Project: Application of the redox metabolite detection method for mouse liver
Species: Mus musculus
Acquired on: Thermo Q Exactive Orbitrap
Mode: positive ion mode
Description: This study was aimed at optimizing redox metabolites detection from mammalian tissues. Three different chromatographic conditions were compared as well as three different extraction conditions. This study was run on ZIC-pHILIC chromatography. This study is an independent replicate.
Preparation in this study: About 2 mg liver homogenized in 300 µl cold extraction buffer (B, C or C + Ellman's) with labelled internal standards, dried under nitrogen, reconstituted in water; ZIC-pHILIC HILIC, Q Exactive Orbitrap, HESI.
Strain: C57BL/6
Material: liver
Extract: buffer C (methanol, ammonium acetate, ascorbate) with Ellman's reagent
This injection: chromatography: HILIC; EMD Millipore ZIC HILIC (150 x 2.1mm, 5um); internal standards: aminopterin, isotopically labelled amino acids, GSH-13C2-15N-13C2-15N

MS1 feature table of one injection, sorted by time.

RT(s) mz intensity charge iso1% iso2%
223 319.138 2.9e4 - - -
223 234.134 2.9e4 - - -
223 217.107 2.9e4 - - -
223 155.154 2.8e4 - - -
223 188.129 2.6e4 - - -
223 127.075 2.4e4 - - -
224 149.071 6.2e4 - - -
224 418.932 4.3e4 - - -
224 626.535 3.6e4 - - -
224 418.938 3.3e4 - - -
224 185.154 2.8e4 - - -
224 305.171 2.2e4 - - -
224 126.091 2.2e4 - - -
226 377.145 7.8e4 - - -
226 421.959 7.4e4 - - -
226 127.087 5.2e4 - - -
226 452.394 3.5e4 - - -
226 194.175 3.5e4 - - -
226 186.185 3.2e4 - - -
226 115.075 3.0e4 - - -
226 601.521 3.0e4 - - -
226 337.143 2.7e4 - - -
226 201.087 2.6e4 - - -
226 550.217 2.5e4 - - -
226 288.253 2.3e4 - - -
227 403.232 1.6e5 - - -
227 113.071 9.2e4 - - -
227 142.086 6.9e4 - - -
227 159.138 3.2e4 - - -
227 172.141 3.1e4 - - -
229 314.146 2.7e4 - - -
229 358.980 2.4e4 - - -
230 236.059 4.7e4 - - -
230 118.068 3.4e4 - - -
230 445.335 3.3e4 - - -
230 158.190 3.2e4 - - -
230 334.338 2.6e4 - - -
230 180.159 2.6e4 - - -
232 168.138 3.2e4 - - -
232 154.086 2.7e4 - - -
232 275.258 2.6e4 - - -
233 118.123 1.3e5 - - -
233 215.066 5.1e4 - - -
233 232.149 3.3e4 - - -
233 350.986 2.6e4 - - -
234 232.169 5.4e4 - - -
234 414.235 4.4e4 - - -
234 621.439 4.2e4 - - -
234 297.144 3.0e4 - - -
234 109.101 2.9e4 - - -
234 473.103 2.6e4 - - -
234 600.468 2.6e4 - - -
236 417.997 8.3e4 - - -
236 665.465 3.3e4 - - -
236 405.300 3.3e4 - - -
236 115.123 2.6e4 - - -
237 171.076 9.7e4 - - -
237 396.980 9.5e4 - - -
237 413.782 6.1e4 - - -
237 103.500 6.1e4 - - -
237 869.943 4.7e4 - - -
237 89.995 3.5e4 - - -
239 414.229 6.2e4 - - -
239 89.997 5.1e4 - - -
239 357.282 4.2e4 - - -
239 256.175 3.0e4 - - -
239 122.060 2.4e4 - - -
240 413.776 5.8e4 - - -
242 414.051 8.0e4 - - -
242 413.952 4.3e4 - - -
243 612.181 2.8e4 - - -
245 139.075 2.8e4 - - -
245 759.220 2.4e4 - - -
245 236.113 2.1e4 - - -
246 124.039 4.9e4 - - -
246 294.100 4.1e4 - - -
246 81.045 2.9e4 - - -
246 229.086 2.8e4 - - -
246 383.330 2.6e4 - - -
248 752.514 3.4e4 - - -
248 197.154 2.9e4 - - -
248 372.319 2.7e4 - - -
248 378.358 2.7e4 - - -
248 293.174 2.4e4 - - -
249 489.398 1.7e5 1 19 -
249 172.097 1.1e5 - - -
249 336.023 6.4e4 - - -
249 212.103 5.9e4 - - -
249 473.320 5.0e4 - - -
249 269.100 4.6e4 - - -
249 362.211 4.0e4 - - -
249 225.196 3.2e4 - - -
249 620.167 2.7e4 - - -
249 252.123 2.6e4 - - -
251 276.180 1.0e5 - - -
251 250.086 8.5e4 - - -
251 189.123 8.4e4 - - -
251 219.134 7.9e4 - - -
251 380.241 7.0e4 - - -
251 337.031 5.8e4 - - -
